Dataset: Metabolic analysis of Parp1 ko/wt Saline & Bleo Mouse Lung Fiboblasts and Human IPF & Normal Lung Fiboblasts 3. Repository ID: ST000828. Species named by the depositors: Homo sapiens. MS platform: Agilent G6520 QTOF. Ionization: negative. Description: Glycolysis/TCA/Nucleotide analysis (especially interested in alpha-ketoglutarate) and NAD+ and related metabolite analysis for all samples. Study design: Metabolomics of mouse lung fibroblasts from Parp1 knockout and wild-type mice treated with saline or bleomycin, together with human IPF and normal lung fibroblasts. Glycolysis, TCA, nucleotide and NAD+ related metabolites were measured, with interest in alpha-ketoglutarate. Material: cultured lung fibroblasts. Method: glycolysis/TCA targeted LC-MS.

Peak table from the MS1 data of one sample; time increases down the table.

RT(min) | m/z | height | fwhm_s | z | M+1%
7.24 | 141.089 | 7.3e2 | 33 | - | -
7.26 | 92.025 | 1.9e3 | 31 | - | -
7.26 | 299.002 | 9.5e2 | 33 | - | -
7.26 | 343.223 | 8.8e2 | 52 | - | -
7.27 | 151.043 | 1.1e3 | 17 | - | -
7.29 | 217.005 | 2.8e3 | 34 | - | -
7.29 | 116.971 | 1.1e3 | 34 | - | -
7.29 | 792.571 | 1.1e3 | 39 | 1 | 51
7.29 | 269.242 | 7.9e2 | 24 | - | -
7.29 | 375.210 | 7.6e2 | 5 | - | -
7.31 | 498.134 | 7.9e2 | 31 | - | -
7.31 | 282.248 | 7.5e2 | 12 | - | -
7.31 | 141.092 | 7.4e2 | 15 | - | -
7.32 | 249.148 | 1.1e3 | 11 | - | -
7.34 | 598.306 | 3.2e3 | 25 | - | -
7.34 | 318.103 | 9.0e2 | 27 | - | -
7.34 | 540.147 | 8.1e2 | 30 | - | -
7.34 | 490.289 | 8.0e2 | 11 | - | -
7.34 | 134.895 | 7.5e2 | 26 | - | -
7.36 | 214.117 | 1.1e3 | 22 | - | -
7.36 | 586.300 | 7.9e2 | 20 | - | -
7.36 | 282.250 | 7.6e2 | 48 | - | -
7.37 | 497.130 | 3.0e3 | 50 | - | -
7.37 | 251.157 | 1.1e3 | 27 | - | -
7.39 | 115.075 | 1.4e3 | 68 | - | -
7.39 | 496.134 | 8.9e2 | 21 | - | -
7.39 | 181.003 | 7.8e2 | 7 | - | -
7.39 | 442.244 | 7.7e2 | 15 | - | -
7.41 | 194.094 | 1.1e3 | 34 | - | -
7.41 | 249.033 | 1.1e3 | 14 | - | -
7.41 | 1031.019 | 9.6e2 | 8 | - | -
7.41 | 187.102 | 8.5e2 | 8 | - | -
7.42 | 61.989 | 2.9e3 | 20 | - | -
7.42 | 293.065 | 1.5e3 | 18 | - | -
7.42 | 573.289 | 1.0e3 | 12 | - | -
7.42 | 585.318 | 9.0e2 | 21 | - | -
7.42 | 663.315 | 7.8e2 | 27 | - | -
7.42 | 227.116 | 7.8e2 | 11 | - | -
7.44 | 143.106 | 1.8e3 | 53 | - | -
7.44 | 541.135 | 1.4e3 | 45 | - | -
